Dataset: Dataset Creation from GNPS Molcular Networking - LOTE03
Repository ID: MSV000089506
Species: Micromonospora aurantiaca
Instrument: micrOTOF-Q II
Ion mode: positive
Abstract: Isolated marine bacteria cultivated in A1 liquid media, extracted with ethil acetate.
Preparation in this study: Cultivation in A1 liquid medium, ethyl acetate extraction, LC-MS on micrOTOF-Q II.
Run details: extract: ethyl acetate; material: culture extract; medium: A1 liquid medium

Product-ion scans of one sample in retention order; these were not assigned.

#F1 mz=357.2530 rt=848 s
m/z 91.0520: 30 / 93.0662: 11 / 94.0742: 12 / 95.0841: 30 / 97.0757: 6 / 99.0753: 5 / 103.0576: 10 / 105.0743: 37 / 107.0844: 19 / 109.0897: 4 / 116.0472: 11 / 117.0593: 4 / 119.0848: 17 / 120.0832: 77 / 130.0431: 8 / 132.0507: 10 / 135.1088: 9 / 139.0889: 6 / 146.0862: 9 / 147.1057: 4 / 161.1131: 100 / 162.1161: 14 / 238.1222: 6 / 266.0946: 9 / 279.1107: 9 / 280.1407: 23 / 298.1479: 12 / 302.1416: 5 / 305.1986: 4 / 315.1436: 7 / 337.1361: 5 / 339.1884: 80 / 340.1803: 22 / 341.1195: 8 / 341.2360: 5 / 355.2434: 14.

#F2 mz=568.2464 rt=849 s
m/z 256.1002: 3 / 268.1017: 1 / 271.1063: 2 / 283.0920: 2 / 285.1052: 2 / 288.0940: 2 / 297.1137: 2 / 298.1173: 1 / 301.0982: 1 / 302.1211: 2 / 311.1180: 1 / 313.0970: 1 / 325.1039: 1 / 327.1068: 2 / 339.1465: 1 / 367.1816: 5 / 368.1841: 2 / 395.1796: 13 / 396.1852: 3 / 397.1793: 1 / 413.1906: 18 / 414.1909: 4 / 415.1875: 1 / 431.1995: 100 / 432.1996: 27 / 433.2124: 4 / 434.2209: 1 / 566.3599: 4.

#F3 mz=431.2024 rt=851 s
m/z 109.1060: 8 / 119.0850: 6 / 130.0646: 16 / 132.0514: 9 / 256.1037: 7 / 262.1049: 7 / 265.1582: 10 / 275.1291: 25 / 278.1193: 8 / 284.1438: 37 / 285.1417: 13 / 287.1373: 6 / 292.1329: 6 / 296.1171: 6 / 312.1727: 6 / 324.1602: 9 / 328.1369: 6 / 338.2122: 6 / 341.0712: 6 / 348.2104: 9 / 351.2096: 7 / 356.1577: 6 / 363.2010: 7 / 366.2137: 54 / 367.2107: 6 / 375.2523: 6 / 387.1338: 9 / 394.2105: 10 / 395.2049: 9 / 412.2150: 100 / 413.2184: 24 / 414.1983: 7 / 414.2887: 6 / 415.3002: 6 / 416.1772: 8 / 429.3023: 28.

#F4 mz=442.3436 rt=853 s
m/z 107.0581: 14 / 117.0909: 56 / 119.0865: 9 / 120.0445: 24 / 142.0823: 14 / 157.1056: 10 / 261.0774: 9 / 266.1037: 10 / 287.0513: 9 / 291.2175: 12 / 300.1603: 22 / 309.2221: 10 / 311.1728: 13 / 323.2128: 11 / 341.1274: 10 / 349.2442: 10 / 353.2347: 18 / 359.2831: 10 / 363.1228: 12 / 371.2472: 12 / 372.2220: 12 / 386.1664: 18 / 391.2143: 10 / 398.1487: 9 / 399.1810: 9 / 406.2087: 9 / 407.2428: 47 / 408.2734: 16 / 409.1391: 13 / 409.2858: 12 / 422.2739: 10 / 423.1845: 11 / 423.2924: 11 / 425.2925: 100 / 426.2969: 17 / 440.2663: 35.

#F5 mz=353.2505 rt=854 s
m/z 91.0405: 19 / 97.0497: 22 / 105.0319: 20 / 107.0900: 38 / 116.0504: 28 / 118.0694: 18 / 119.0757: 18 / 128.0563: 33 / 132.0515: 26 / 135.1299: 21 / 143.1056: 20 / 148.0403: 18 / 264.1046: 18 / 265.1579: 39 / 266.1089: 19 / 268.1397: 21 / 270.1173: 19 / 271.2325: 21 / 272.0877: 38 / 289.0649: 29 / 291.2069: 35 / 301.1399: 100 / 302.1493: 80 / 312.9057: 18 / 317.0604: 74 / 317.2504: 20 / 318.1115: 22 / 319.1593: 71 / 327.0225: 26 / 334.1218: 25 / 335.1203: 28 / 335.2471: 46 / 336.0933: 30 / 337.1514: 30 / 351.0829: 43 / 351.2095: 89.

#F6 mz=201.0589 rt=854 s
m/z 89.0403: 8 / 102.0495: 38 / 103.0548: 100 / 104.0600: 7 / 105.9091: 8 / 108.0756: 8 / 111.0965: 7 / 113.0455: 8 / 114.0437: 3 / 115.0604: 45 / 117.0591: 8 / 118.0675: 5 / 118.1302: 2 / 118.9223: 2 / 119.0433: 3 / 122.1116: 1 / 126.0471: 9 / 128.0590: 15 / 129.0598: 21 / 130.0681: 72 / 130.1725: 2 / 131.0729: 11 / 132.9136: 2 / 140.0635: 4 / 141.0988: 7 / 142.0541: 6 / 155.0638: 6 / 160.0711: 9 / 168.0738: 7 / 174.0509: 3.

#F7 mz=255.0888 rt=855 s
m/z 91.0508: 3 / 101.0275: 2 / 103.0548: 8 / 104.0275: 4 / 107.9553: 2 / 115.0447: 4 / 116.0654: 7 / 117.0590: 21 / 118.0495: 4 / 119.0585: 5 / 120.9851: 2 / 121.0726: 2 / 126.0485: 10 / 127.0573: 30 / 128.0541: 71 / 129.0553: 15 / 130.0661: 14 / 140.0519: 15 / 141.0658: 6 / 142.0519: 5 / 143.0770: 3 / 145.0673: 5 / 146.0643: 22 / 147.0844: 4 / 153.0608: 15 / 154.0710: 100 / 155.0646: 71 / 156.0674: 7 / 164.0558: 10 / 166.0671: 2 / 181.0816: 22 / 209.0745: 9 / 210.0882: 2 / 227.0838: 30 / 228.0818: 5 / 252.1189: 2.

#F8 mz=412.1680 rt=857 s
m/z 92.0468: 1 / 120.0452: 15 / 121.0422: 2 / 128.0564: 1 / 129.0598: 6 / 130.0547: 2 / 133.0641: 1 / 155.0614: 3 / 156.0849: 2 / 258.0858: 2 / 259.0880: 45 / 260.0870: 10 / 275.1247: 5 / 277.0978: 100 / 278.1005: 23 / 279.1075: 3 / 393.2842: 3 / 395.1670: 1 / 410.1935: 1 / 412.1647: 3.

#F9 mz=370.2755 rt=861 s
m/z 91.0552: 25 / 92.0552: 37 / 94.0583: 23 / 95.0834: 43 / 96.0341: 25 / 105.0808: 25 / 109.0801: 22 / 119.0771: 22 / 120.0861: 21 / 131.0868: 33 / 268.1295: 27 / 277.1946: 25 / 280.0793: 28 / 284.0996: 25 / 292.1519: 24 / 295.1007: 28 / 301.0663: 41 / 301.2154: 37 / 308.2504: 23 / 313.1229: 42 / 317.2171: 28 / 323.0923: 26 / 329.1356: 22 / 333.2129: 81 / 334.2266: 58 / 335.2283: 69 / 335.3179: 25 / 339.1134: 24 / 341.1418: 23 / 343.1115: 29 / 350.1663: 32 / 351.2161: 100 / 352.2214: 43 / 353.2541: 77 / 354.2238: 52 / 368.2621: 92.

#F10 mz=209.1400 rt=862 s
m/z 80.0416: 23 / 86.0913: 35 / 91.0397: 3 / 94.0273: 25 / 94.0665: 18 / 95.0833: 27 / 98.0574: 76 / 107.0822: 33 / 108.9991: 21 / 109.0835: 22 / 114.0996: 41 / 115.0540: 100 / 115.1432: 6 / 116.0506: 26 / 119.0657: 13 / 124.1052: 40 / 129.0629: 20 / 135.0857: 5 / 140.0701: 31 / 153.1346: 29 / 154.1566: 23 / 181.1815: 3 / 182.0595: 10 / 183.0006: 10 / 183.1441: 29.

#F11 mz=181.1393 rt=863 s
m/z 86.0135: 9 / 87.0963: 17 / 102.0317: 17 / 103.0554: 61 / 111.0762: 21 / 114.8804: 4 / 121.0682: 100 / 123.0604: 23 / 124.1221: 24 / 125.0654: 22.

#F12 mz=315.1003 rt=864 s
m/z 92.0429: 1 / 95.0793: 1 / 102.0448: 1 / 103.0489: 1 / 104.0502: 19 / 105.0346: 43 / 106.0580: 4 / 116.0484: 1 / 120.0456: 13 / 130.0328: 4 / 132.0470: 100 / 133.0493: 10 / 150.0591: 16 / 151.0522: 1 / 161.1763: 1 / 251.0848: 7 / 252.0759: 2 / 257.1046: 2 / 259.1941: 1 / 266.0850: 1 / 267.1319: 2 / 269.0924: 16 / 270.1058: 5 / 272.1262: 1 / 279.0899: 2 / 281.0998: 1 / 284.1000: 1 / 297.0889: 5 / 299.2585: 1 / 313.2440: 1.

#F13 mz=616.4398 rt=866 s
m/z 266.1245: 7 / 272.1337: 6 / 290.1431: 16 / 295.1642: 8 / 301.0966: 11 / 307.1644: 10 / 308.1584: 20 / 309.2076: 10 / 311.1597: 7 / 320.1107: 6 / 327.1134: 8 / 332.1377: 7 / 333.1237: 9 / 335.2143: 9 / 337.2635: 25 / 338.1623: 7 / 353.2504: 7 / 354.2811: 87 / 355.2915: 16 / 358.1641: 6 / 371.2649: 7 / 372.2940: 100 / 373.2896: 30 / 390.2988: 45 / 408.3128: 73 / 409.1883: 7 / 409.3272: 13 / 435.1533: 8 / 477.2867: 8 / 478.2049: 7 / 480.3033: 8 / 583.4100: 7 / 585.2962: 13 / 601.3688: 6 / 613.2710: 7 / 614.2817: 15.

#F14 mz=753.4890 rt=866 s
m/z 100.0753: 2 / 120.0433: 1 / 153.1421: 3 / 181.1410: 5 / 209.1350: 1 / 293.2284: 1 / 295.2309: 2 / 319.2419: 7 / 320.2479: 1 / 337.2554: 15 / 338.2616: 4 / 346.1777: 17 / 347.1773: 4 / 348.1777: 1 / 353.2368: 1 / 354.2799: 31 / 355.2839: 11 / 356.2845: 2 / 370.2816: 1 / 372.2931: 32 / 373.2971: 9 / 374.2988: 1 / 389.2654: 1 / 390.3012: 20 / 391.3061: 8 / 406.2905: 3 / 407.2868: 5 / 408.3146: 100 / 409.3187: 29 / 410.3236: 4 / 430.2971: 1 / 445.2640: 1 / 446.2610: 1 / 616.4324: 6 / 617.4500: 3.

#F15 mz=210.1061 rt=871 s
m/z 89.0355: 9 / 91.0500: 6 / 98.0574: 16 / 100.0854: 3 / 102.0430: 3 / 103.0586: 6 / 105.0953: 3 / 107.0761: 4 / 109.0686: 2 / 110.0939: 3 / 113.0343: 3 / 114.0370: 3 / 114.0904: 3 / 115.0552: 100 / 116.0536: 33 / 117.0554: 46 / 121.0984: 2 / 123.0884: 2 / 129.0512: 6 / 130.0694: 5 / 131.0390: 3 / 133.0777: 3 / 134.0597: 7 / 135.1070: 3 / 136.0458: 3 / 140.0531: 10 / 141.0614: 6 / 142.0676: 7 / 143.0837: 5 / 144.0636: 2 / 150.0534: 3 / 155.0657: 2 / 164.1543: 3 / 169.0629: 3 / 181.0954: 2 / 195.1047: 3.

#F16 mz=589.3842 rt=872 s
m/z 103.0578: 34 / 135.0823: 31 / 259.0936: 50 / 271.0835: 43 / 272.1284: 34 / 273.1676: 44 / 278.1069: 92 / 289.2102: 52 / 291.1186: 36 / 296.0890: 54 / 306.2419: 41 / 348.1681: 31 / 353.2169: 36 / 364.1176: 32 / 380.1332: 42 / 384.1841: 31 / 385.2101: 47 / 406.2812: 63 / 407.2699: 54 / 414.2455: 32 / 439.8236: 33 / 453.1940: 50 / 467.2465: 32 / 495.1718: 42 / 542.1797: 34 / 552.2753: 35 / 553.2903: 54 / 554.2263: 44 / 561.3202: 43 / 570.2079: 49 / 570.3516: 38 / 571.2256: 41 / 574.1860: 39 / 574.3324: 100 / 586.3472: 50 / 587.3476: 96.

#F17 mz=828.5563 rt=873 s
m/z 288.1362: 10 / 335.2326: 12 / 337.2649: 16 / 351.2349: 37 / 353.2460: 22 / 354.2759: 59 / 369.2384: 34 / 370.2709: 19 / 371.2567: 35 / 372.2934: 23 / 373.2721: 23 / 374.2800: 13 / 387.2551: 24 / 388.2684: 15 / 390.2031: 58 / 391.2197: 11 / 404.2130: 11 / 405.2722: 41 / 406.2579: 20 / 407.2762: 46 / 408.3085: 100 / 420.2116: 17 / 422.2923: 89 / 423.1854: 23 / 423.2989: 31 / 424.2997: 66 / 425.3140: 28 / 426.1399: 18 / 426.2931: 13 / 427.2614: 46 / 429.2602: 11 / 444.2003: 12 / 453.1222: 12 / 455.2479: 17 / 496.2472: 34 / 497.2590: 18.

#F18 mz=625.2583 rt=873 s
m/z 277.1018: 26 / 278.1093: 23 / 299.1389: 20 / 301.0840: 20 / 302.0948: 19 / 308.0784: 62 / 309.0741: 38 / 312.1297: 20 / 315.1692: 22 / 317.1753: 27 / 325.1115: 43 / 328.1494: 28 / 329.1635: 23 / 351.0885: 100 / 367.0985: 18 / 369.2545: 21 / 380.1143: 19 / 415.2333: 43 / 425.2283: 32 / 433.2574: 19 / 448.2617: 28 / 452.2672: 22 / 456.2657: 29 / 462.1870: 46 / 463.2114: 27 / 474.1484: 23 / 474.2972: 22 / 488.1770: 88 / 489.2094: 24 / 490.2061: 40 / 550.2464: 20 / 555.6870: 21 / 593.3679: 23 / 606.2242: 20 / 607.3908: 24 / 623.3027: 45.

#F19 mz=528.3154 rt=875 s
m/z 107.0921: 1 / 117.0706: 1 / 123.0496: 1 / 130.0677: 2 / 258.1047: 1 / 270.1180: 1 / 272.1272: 2 / 278.1062: 1 / 286.1232: 2 / 297.1402: 1 / 298.1317: 1 / 310.1626: 1 / 317.1153: 1 / 321.1259: 1 / 327.1819: 1 / 328.1644: 1 / 382.1276: 1 / 393.1553: 1 / 397.2203: 1 / 408.1313: 1 / 412.2315: 1 / 413.2000: 1 / 452.2556: 1 / 455.2898: 1 / 459.3150: 3 / 460.2959: 1 / 466.2510: 1 / 471.3255: 1 / 477.3185: 2 / 495.1075: 1 / 495.3165: 1 / 511.3117: 1 / 512.3078: 1 / 513.3525: 1 / 526.3011: 6 / 528.3149: 100.

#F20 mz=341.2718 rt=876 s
m/z 95.0779: 7 / 103.0504: 8 / 105.0668: 12 / 107.0536: 6 / 109.0970: 5 / 119.0833: 7 / 121.0615: 6 / 131.0903: 5 / 133.1280: 5 / 176.9324: 5 / 263.0871: 39 / 264.0769: 7 / 270.1158: 8 / 273.0968: 7 / 277.1959: 10 / 281.0931: 21 / 283.1148: 7 / 287.1757: 14 / 288.1691: 10 / 291.1211: 6 / 296.1491: 6 / 298.0854: 7 / 299.1796: 11 / 299.2935: 7 / 305.1780: 100 / 306.1754: 21 / 307.1687: 10 / 310.2158: 12 / 322.1380: 7 / 323.2370: 23 / 324.1678: 12 / 328.1847: 9 / 329.2127: 5 / 332.1801: 5 / 339.1424: 8 / 339.3218: 7.

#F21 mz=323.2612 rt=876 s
m/z 91.0497: 56 / 93.0666: 16 / 95.0720: 20 / 105.0686: 62 / 107.0926: 18 / 109.0449: 21 / 115.0511: 21 / 118.0670: 40 / 119.0513: 16 / 120.0605: 15 / 130.0747: 24 / 132.0459: 15 / 147.0793: 18 / 259.1708: 27 / 261.1628: 18 / 262.0641: 21 / 267.1167: 19 / 268.1436: 14 / 271.1560: 13 / 277.1408: 24 / 278.1902: 14 / 281.0937: 20 / 282.1197: 15 / 286.1466: 27 / 287.1797: 37 / 288.1920: 15 / 288.9962: 18 / 289.1279: 15 / 290.0776: 16 / 291.1943: 24 / 302.1230: 15 / 303.0778: 39 / 304.1893: 28 / 305.1872: 100 / 306.1742: 48 / 307.1106: 66.

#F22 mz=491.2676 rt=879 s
m/z 105.0691: 10 / 259.0901: 35 / 260.0994: 21 / 274.1866: 24 / 277.0953: 65 / 278.1021: 100 / 279.1098: 14 / 289.1039: 7 / 291.1821: 7 / 300.1472: 7 / 308.0921: 8 / 313.1327: 12 / 315.0822: 7 / 331.1914: 80 / 332.1991: 16 / 333.2139: 10 / 353.2040: 10 / 357.1756: 16 / 369.1970: 14 / 377.1587: 10 / 379.0153: 7 / 388.2244: 32 / 390.2505: 13 / 404.2043: 7 / 415.2674: 7 / 422.2068: 7 / 427.1751: 7 / 440.3169: 30 / 448.2095: 7 / 457.2013: 8 / 458.3201: 8 / 460.2472: 35 / 461.2473: 21 / 476.2641: 12 / 489.2929: 17 / 491.2644: 90.

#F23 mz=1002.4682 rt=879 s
m/z 272.1231: 4 / 273.1521: 5 / 287.1078: 6 / 301.1555: 5 / 312.1568: 10 / 319.1520: 8 / 329.1521: 8 / 331.1698: 7 / 332.1554: 4 / 347.1455: 6 / 348.1942: 3 / 365.1524: 9 / 366.1588: 5 / 372.1870: 5 / 375.1402: 4 / 393.1522: 8 / 400.1934: 18 / 401.1917: 8 / 418.2032: 23 / 419.2047: 16 / 420.2078: 7 / 478.2398: 7 / 488.2215: 8 / 489.2186: 5 / 506.2320: 33 / 507.2398: 11 / 508.2293: 4 / 577.2730: 20 / 578.2761: 10 / 638.3075: 4 / 665.3062: 24 / 666.3157: 10 / 667.3013: 4 / 683.3351: 5 / 700.3491: 4 / 1002.4677: 100.

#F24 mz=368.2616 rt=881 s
m/z 91.0531: 10 / 93.0654: 8 / 94.9616: 7 / 101.0597: 77 / 105.0692: 24 / 107.0825: 14 / 120.0436: 14 / 130.0606: 8 / 148.0519: 9 / 161.1162: 8 / 273.1828: 9 / 279.2047: 10 / 284.1695: 6 / 288.0762: 11 / 289.0969: 9 / 293.1931: 7 / 294.1368: 9 / 297.2166: 44 / 298.2369: 8 / 308.1950: 8 / 314.2496: 9 / 315.0807: 8 / 315.2289: 14 / 316.0775: 9 / 322.0752: 7 / 324.1557: 12 / 331.1669: 7 / 333.2260: 37 / 334.0803: 13 / 334.2267: 21 / 341.2651: 9 / 351.2297: 44 / 352.2119: 11 / 353.2199: 11 / 366.1824: 8 / 368.2625: 100.

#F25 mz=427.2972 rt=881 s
m/z 91.0519: 17 / 95.0807: 9 / 103.0507: 12 / 105.0698: 57 / 106.0814: 21 / 107.0835: 15 / 117.0784: 11 / 119.0821: 17 / 133.0981: 14 / 161.1053: 15 / 265.0872: 10 / 277.1855: 11 / 289.0915: 20 / 292.1536: 13 / 294.2223: 11 / 337.2433: 27 / 350.1356: 10 / 353.2401: 61 / 354.2554: 49 / 355.2579: 100 / 356.2642: 13 / 357.2630: 13 / 367.1744: 11 / 371.2717: 27 / 372.2708: 40 / 373.2735: 18 / 374.2827: 16 / 375.1382: 11 / 375.2426: 13 / 384.2058: 11 / 391.2817: 10 / 393.2302: 10 / 395.2466: 11 / 409.2702: 11 / 411.2356: 13 / 425.2406: 73.

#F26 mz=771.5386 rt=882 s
m/z 100.0719: 3 / 130.0670: 2 / 323.2281: 2 / 333.2260: 7 / 350.2455: 3 / 351.2254: 6 / 353.2539: 3 / 363.1690: 4 / 366.1778: 2 / 367.0805: 2 / 367.1765: 2 / 368.2594: 28 / 369.1174: 4 / 369.2487: 6 / 370.1391: 2 / 371.1619: 2 / 384.1692: 3 / 385.1430: 2 / 386.2738: 100 / 387.2736: 30 / 388.1348: 2 / 388.2686: 2 / 389.1653: 3 / 389.2717: 4 / 401.1157: 2 / 413.2615: 3 / 426.2298: 2 / 429.2578: 3 / 430.1898: 2 / 431.1853: 3 / 442.1915: 2 / 462.2797: 2 / 610.3298: 2 / 626.2879: 2 / 639.3170: 2 / 769.3621: 2.

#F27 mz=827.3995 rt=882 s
m/z 288.1208: 42 / 290.1510: 30 / 300.1832: 31 / 318.1773: 34 / 353.2504: 84 / 362.1536: 32 / 363.1773: 57 / 369.2373: 49 / 371.2644: 83 / 371.3880: 37 / 377.1887: 44 / 378.1816: 52 / 386.2586: 33 / 389.2643: 76 / 390.2046: 31 / 404.2417: 30 / 407.1240: 42 / 407.2909: 30 / 413.2487: 31 / 416.2085: 50 / 425.2242: 100 / 426.2654: 53 / 427.2676: 34 / 443.2252: 33 / 463.2436: 35 / 465.2156: 63 / 483.2313: 81 / 484.2199: 63 / 496.2683: 38 / 522.2786: 44 / 721.3557: 36 / 722.3688: 89 / 809.3873: 41 / 810.3826: 58 / 811.4377: 42 / 827.3965: 50.

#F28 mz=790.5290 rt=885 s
m/z 168.1172: 4 / 285.1742: 4 / 293.1852: 3 / 333.2217: 9 / 334.2318: 4 / 342.1944: 3 / 351.2321: 13 / 352.2312: 6 / 353.1926: 3 / 355.0411: 3 / 356.0894: 3 / 368.2676: 30 / 369.2502: 28 / 370.2651: 9 / 371.2574: 4 / 386.1559: 8 / 386.2725: 100 / 387.2625: 49 / 388.2641: 9 / 389.2870: 4 / 405.2652: 7 / 406.2652: 4 / 408.2398: 5 / 411.2127: 3 / 413.2559: 3 / 446.2610: 7 / 447.1384: 4 / 447.2191: 4 / 458.2169: 3 / 462.2682: 10 / 468.1377: 3 / 548.4526: 3 / 567.3699: 4 / 594.3287: 5 / 603.5345: 8 / 609.4930: 4.

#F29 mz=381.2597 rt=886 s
m/z 91.0532: 12 / 105.0740: 5 / 109.0522: 4 / 111.0432: 4 / 117.0722: 4 / 120.0892: 4 / 146.0790: 4 / 154.0583: 5 / 161.1140: 13 / 162.1127: 8 / 263.1297: 4 / 277.1116: 4 / 277.8824: 4 / 278.0986: 4 / 283.0739: 6 / 286.2049: 4 / 288.1275: 11 / 289.1187: 11 / 301.0938: 8 / 316.1048: 4 / 322.1911: 7 / 335.1296: 4 / 337.2830: 4 / 338.1707: 4 / 344.2503: 4 / 349.1153: 6 / 349.9955: 4 / 350.1741: 100 / 351.1837: 20 / 352.1711: 4 / 362.1131: 4 / 363.1444: 6 / 363.2422: 7 / 365.1099: 12 / 379.1855: 6 / 379.2944: 7.

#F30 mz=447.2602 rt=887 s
m/z 107.0594: 11 / 109.0851: 8 / 116.0548: 8 / 144.0508: 23 / 159.0986: 9 / 253.1359: 58 / 254.0986: 9 / 269.0972: 7 / 271.1512: 8 / 272.0902: 100 / 273.0993: 19 / 277.0927: 19 / 294.0923: 10 / 299.1112: 8 / 302.1262: 7 / 305.0946: 8 / 309.1310: 8 / 310.1049: 8 / 311.1798: 9 / 316.1084: 9 / 338.1352: 7 / 361.1128: 7 / 369.2455: 15 / 381.0936: 9 / 386.2208: 8 / 391.2967: 7 / 393.2607: 7 / 400.1698: 10 / 405.2639: 19 / 407.1706: 8 / 428.2338: 9 / 429.2327: 12 / 431.1731: 9 / 432.2681: 7 / 445.2081: 16 / 447.2664: 20.
